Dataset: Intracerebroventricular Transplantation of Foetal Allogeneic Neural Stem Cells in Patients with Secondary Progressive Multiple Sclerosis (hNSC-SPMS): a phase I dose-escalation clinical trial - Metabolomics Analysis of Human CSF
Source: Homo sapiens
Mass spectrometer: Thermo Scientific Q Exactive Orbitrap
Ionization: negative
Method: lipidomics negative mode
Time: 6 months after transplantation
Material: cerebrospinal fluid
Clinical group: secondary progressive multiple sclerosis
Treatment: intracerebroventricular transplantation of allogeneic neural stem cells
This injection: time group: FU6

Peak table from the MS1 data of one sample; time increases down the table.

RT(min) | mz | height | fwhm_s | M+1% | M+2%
3.05 | 267.1355 | 1.3e4 | 32 | - | -
3.05 | 803.1067 | 1.2e4 | 5 | - | -
3.05 | 703.1440 | 1.2e4 | 3 | - | -
3.05 | 453.0370 | 1.1e4 | 6 | - | -
3.05 | 250.1450 | 9.5e3 | 21 | - | -
3.05 | 397.3324 | 5.0e4 | 8 | - | -
3.05 | 222.6798 | 2.8e4 | 6 | - | -
3.05 | 353.3429 | 2.5e4 | 5 | - | -
3.05 | 204.1140 | 2.0e4 | 45 | - | -
3.05 | 519.8380 | 1.5e4 | 3 | - | -
3.05 | 174.0665 | 1.1e4 | 21 | - | -
3.05 | 192.0773 | 1.0e4 | 19 | - | -
3.06 | 755.1328 | 2.8e4 | 5 | 50 | -
3.06 | 582.0501 | 2.5e4 | 9 | - | -
3.06 | 831.0835 | 2.2e4 | 7 | 75 | -
3.07 | 676.0966 | 2.2e4 | 3 | - | -
3.07 | 263.1402 | 1.2e4 | 4 | - | -
3.07 | 491.9986 | 9.2e3 | 2 | - | -
3.07 | 734.0964 | 8.5e4 | 4 | 63 | 52
3.07 | 297.2800 | 3.8e4 | 10 | - | -
3.07 | 208.1087 | 2.0e4 | 45 | - | -
3.07 | 167.0898 | 1.9e4 | 45 | - | -
3.07 | 341.2084 | 1.2e4 | 8 | - | -
3.07 | 156.9801 | 1.2e4 | 52 | - | -
3.07 | 126.0548 | 1.1e4 | 2 | - | -
3.07 | 146.0714 | 1.1e4 | 18 | - | -
3.07 | 599.0998 | 9.1e3 | 2 | - | -
3.08 | 173.0713 | 1.1e4 | 23 | - | -
3.09 | 520.1036 | 1.6e4 | 10 | - | -
3.09 | 187.0871 | 8.4e3 | 5 | - | -
3.10 | 524.1124 | 2.2e4 | 12 | - | -
3.10 | 433.1213 | 9.0e3 | 10 | - | -
3.10 | 168.0019 | 1.2e4 | 21 | - | -
3.10 | 391.3162 | 9.1e3 | 8 | - | -
3.10 | 473.2186 | 9.1e3 | 8 | - | -
3.10 | 243.0534 | 8.9e3 | 9 | - | -
3.10 | 143.0816 | 8.7e3 | 3 | - | -
3.10 | 239.2016 | 8.6e3 | 8 | - | -
3.11 | 411.3486 | 2.3e4 | 9 | - | -
3.11 | 259.1221 | 1.6e4 | 37 | - | -
3.11 | 239.4450 | 1.0e4 | 3 | - | -
3.11 | 210.0664 | 8.7e3 | 4 | - | -
3.12 | 179.0559 | 1.2e4 | 19 | - | -
3.12 | 729.1426 | 1.3e4 | 4 | - | -
3.12 | 368.3621 | 1.0e4 | 5 | - | -
3.12 | 327.1930 | 9.0e3 | 27 | - | -
3.12 | 685.1155 | 8.8e3 | 3 | - | -
3.13 | 178.0867 | 8.9e3 | 4 | - | -
3.13 | 184.1337 | 7.1e3 | 2 | - | -
3.14 | 375.2938 | 1.4e4 | 11 | - | -
3.14 | 133.0396 | 8.6e3 | 3 | - | -
3.14 | 270.1546 | 8.1e3 | 6 | - | -
3.14 | 315.1486 | 7.9e3 | 4 | - | -
3.15 | 535.0990 | 5.8e4 | 5 | 50 | 27
3.15 | 191.0933 | 9.7e3 | 10 | - | -
3.15 | 217.1090 | 9.5e3 | 7 | - | -
3.15 | 131.0603 | 9.2e3 | 19 | - | -
3.15 | 249.1357 | 9.1e3 | 5 | - | -
3.15 | 173.0814 | 9.0e3 | 27 | - | -
3.15 | 317.0726 | 6.6e3 | 4 | - | -
3.15 | 299.0509 | 8.7e3 | 4 | - | -
3.15 | 260.1175 | 6.2e3 | 6 | - | -
3.16 | 311.2960 | 9.8e4 | 6 | 23 | -
3.16 | 250.1562 | 2.1e4 | 47 | - | -
3.16 | 459.3277 | 1.4e4 | 9 | - | -
3.16 | 215.1287 | 8.5e3 | 10 | - | -
3.16 | 489.2502 | 7.5e3 | 5 | - | -
3.17 | 337.3118 | 5.8e4 | 5 | 23 | -
3.17 | 797.1271 | 1.2e4 | 4 | - | -
3.17 | 803.1071 | 8.3e3 | 8 | - | -
3.17 | 171.0768 | 1.0e4 | 17 | - | -
3.17 | 205.1089 | 9.8e3 | 10 | - | -
3.18 | 425.3640 | 3.2e4 | 10 | 31 | -
3.18 | 233.1546 | 7.6e3 | 3 | - | -
3.18 | 204.1237 | 6.5e3 | 5 | - | -
3.19 | 194.0818 | 7.6e3 | 9 | - | -
3.20 | 250.1199 | 8.8e3 | 20 | - | -
3.21 | 747.1384 | 1.6e4 | 12 | - | -
3.21 | 233.1295 | 1.1e4 | 16 | - | -
3.21 | 803.1607 | 9.9e3 | 4 | - | -
3.21 | 302.1976 | 7.0e3 | 3 | - | -
3.21 | 142.0193 | 6.2e3 | 4 | - | -
3.22 | 214.1083 | 8.2e3 | 9 | - | -
3.23 | 226.1083 | 1.1e4 | 43 | - | -
3.23 | 187.0971 | 9.4e3 | 16 | - | -
3.23 | 229.1637 | 8.9e3 | 5 | - | -
3.23 | 325.3115 | 2.4e4 | 8 | - | -
3.23 | 439.3795 | 2.2e4 | 7 | - | -
3.23 | 271.1668 | 8.5e3 | 4 | - | -
3.23 | 477.2131 | 8.4e3 | 6 | - | -
3.24 | 303.0236 | 9.3e3 | 4 | - | -
3.25 | 146.9650 | 8.6e4 | 58 | - | -
3.25 | 231.0905 | 1.3e4 | 43 | - | -
3.25 | 155.0705 | 7.3e3 | 5 | - | -
3.25 | 315.1928 | 6.8e3 | 2 | - | -
3.25 | 447.0352 | 1.0e4 | 14 | - | -
3.25 | 225.1857 | 9.5e3 | 10 | - | -
3.25 | 395.3896 | 8.7e3 | 6 | - | -
3.25 | 178.0867 | 8.6e3 | 3 | - | -
3.25 | 187.0871 | 8.1e3 | 4 | - | -
3.26 | 255.1718 | 1.1e4 | 25 | - | -
3.26 | 202.1444 | 9.5e3 | 13 | - | -
3.27 | 330.0235 | 1.8e4 | 17 | - | -
3.27 | 200.1287 | 1.4e4 | 80 | - | -
3.27 | 223.1085 | 1.3e4 | 29 | - | -
3.27 | 192.1024 | 1.0e4 | 23 | - | -
3.27 | 144.1020 | 9.6e3 | 18 | - | -
3.27 | 184.1085 | 8.7e3 | 8 | - | -
3.27 | 239.2016 | 8.6e3 | 5 | - | -
3.27 | 243.1352 | 8.5e3 | 7 | - | -
3.27 | 321.0506 | 7.6e3 | 4 | - | -
3.27 | 400.9986 | 1.8e4 | 24 | - | -
3.27 | 222.6795 | 1.3e4 | 7 | - | -
3.27 | 203.0592 | 1.1e4 | 23 | - | -
3.27 | 260.1408 | 1.1e4 | 14 | - | -
3.27 | 425.0540 | 7.9e3 | 4 | - | -
3.28 | 241.1194 | 1.3e4 | 80 | - | -
3.28 | 392.9657 | 1.3e4 | 26 | - | -
3.28 | 238.1561 | 1.0e4 | 13 | - | -
3.28 | 221.9579 | 8.1e3 | 7 | - | -
3.28 | 171.0658 | 7.8e3 | 3 | - | -
3.28 | 134.0600 | 7.8e3 | 13 | - | -
3.29 | 241.1560 | 1.8e4 | 40 | - | -
3.29 | 743.1920 | 1.1e4 | 3 | - | -
3.29 | 433.0668 | 8.8e3 | 4 | - | -
3.29 | 167.1182 | 7.4e3 | 2 | - | -
3.30 | 269.0134 | 3.7e4 | 25 | - | -
3.30 | 279.1719 | 1.4e4 | 38 | - | -
3.30 | 226.1196 | 1.1e4 | 14 | - | -
3.30 | 339.3271 | 5.8e4 | 5 | 23 | -
3.30 | 226.1445 | 3.1e4 | 80 | - | -
3.30 | 271.9410 | 1.6e4 | 42 | - | -
3.30 | 381.0106 | 1.6e4 | 20 | - | -
3.30 | 453.3953 | 1.4e4 | 10 | - | -
3.30 | 251.1403 | 1.3e4 | 22 | - | -
3.30 | 286.2030 | 1.1e4 | 16 | - | -
3.30 | 341.2084 | 1.1e4 | 11 | - | -
3.30 | 386.9833 | 1.1e4 | 21 | - | -
3.30 | 380.0056 | 1.0e4 | 9 | - | -
3.30 | 232.1555 | 9.9e3 | 11 | - | -
3.30 | 346.0372 | 9.8e3 | 11 | - | -
3.30 | 507.0853 | 8.1e3 | 8 | - | -
3.30 | 180.1136 | 7.6e3 | 8 | - | -
3.30 | 185.0301 | 7.5e3 | 4 | - | -
3.31 | 427.0027 | 9.9e3 | 5 | - | -
3.31 | 683.1726 | 8.8e3 | 6 | - | -
3.31 | 179.0932 | 7.4e3 | 10 | - | -
3.32 | 238.9898 | 3.7e4 | 32 | - | -
3.33 | 335.9750 | 1.0e4 | 14 | - | -
3.33 | 245.1062 | 1.0e4 | 13 | - | -
3.33 | 194.9813 | 3.0e4 | 29 | - | -
3.33 | 243.9532 | 1.8e4 | 40 | - | -
3.33 | 258.9843 | 1.1e4 | 23 | - | -
3.33 | 501.0266 | 9.7e3 | 14 | - | -
3.34 | 285.0266 | 2.2e4 | 22 | - | -
3.34 | 425.0407 | 2.0e4 | 24 | - | -
3.34 | 316.9793 | 1.2e4 | 24 | - | -
3.34 | 243.0536 | 8.9e3 | 5 | - | -
3.34 | 171.0658 | 8.7e3 | 2 | - | -
3.34 | 253.1197 | 7.3e3 | 4 | - | -
3.35 | 353.3431 | 3.1e4 | 8 | - | -
3.35 | 469.0296 | 1.0e4 | 11 | - | -
3.35 | 215.0928 | 9.9e3 | 31 | - | -
3.35 | 425.2766 | 7.4e3 | 7 | - | -
3.35 | 237.0650 | 6.9e3 | 3 | - | -
3.36 | 360.0174 | 2.8e4 | 31 | - | -
3.36 | 441.0181 | 2.1e4 | 23 | - | -
3.36 | 218.9990 | 1.5e4 | 38 | - | -
3.36 | 393.9631 | 1.4e4 | 27 | - | -
3.36 | 184.1338 | 1.1e4 | 15 | - | -
3.36 | 229.1638 | 9.9e3 | 3 | - | -
3.36 | 187.1082 | 9.5e3 | 8 | - | -
3.36 | 145.0860 | 8.3e3 | 4 | - | -
3.36 | 231.1432 | 1.3e4 | 83 | - | -
3.36 | 184.0096 | 1.1e4 | 16 | - | -
3.36 | 189.1028 | 1.1e4 | 7 | - | -
3.36 | 254.9976 | 1.0e4 | 19 | - | -
3.36 | 139.0502 | 7.9e3 | 13 | - | -
3.36 | 197.1178 | 6.8e3 | 5 | - | -
3.37 | 299.0066 | 5.3e4 | 31 | - | -
3.37 | 345.0344 | 4.0e4 | 26 | - | -
3.37 | 411.0249 | 1.1e4 | 7 | - | -
3.37 | 187.1334 | 1.0e4 | 3 | - | -
3.37 | 233.1547 | 8.8e3 | 18 | - | -
3.37 | 211.9190 | 8.3e3 | 10 | - | -
3.37 | 252.1355 | 8.0e3 | 5 | - | -
3.38 | 344.9995 | 5.2e4 | 28 | 21 | 17
3.38 | 222.9768 | 3.7e4 | 28 | - | -
3.38 | 377.9855 | 2.3e4 | 25 | - | -
3.38 | 223.3758 | 2.0e4 | 6 | - | -
3.38 | 315.0064 | 1.3e4 | 25 | - | -
3.38 | 649.5535 | 1.1e4 | 2 | - | -
3.38 | 475.3833 | 1.1e4 | 6 | - | -
3.38 | 127.0001 | 8.5e3 | 10 | - | -
3.38 | 238.1450 | 8.3e3 | 4 | - | -
3.38 | 218.0428 | 1.6e4 | 30 | - | -
3.38 | 317.9772 | 1.2e4 | 22 | - | -
3.38 | 243.1352 | 1.1e4 | 7 | - | -
3.38 | 141.0523 | 1.0e4 | 24 | - | -
3.38 | 143.0816 | 1.0e4 | 14 | - | -
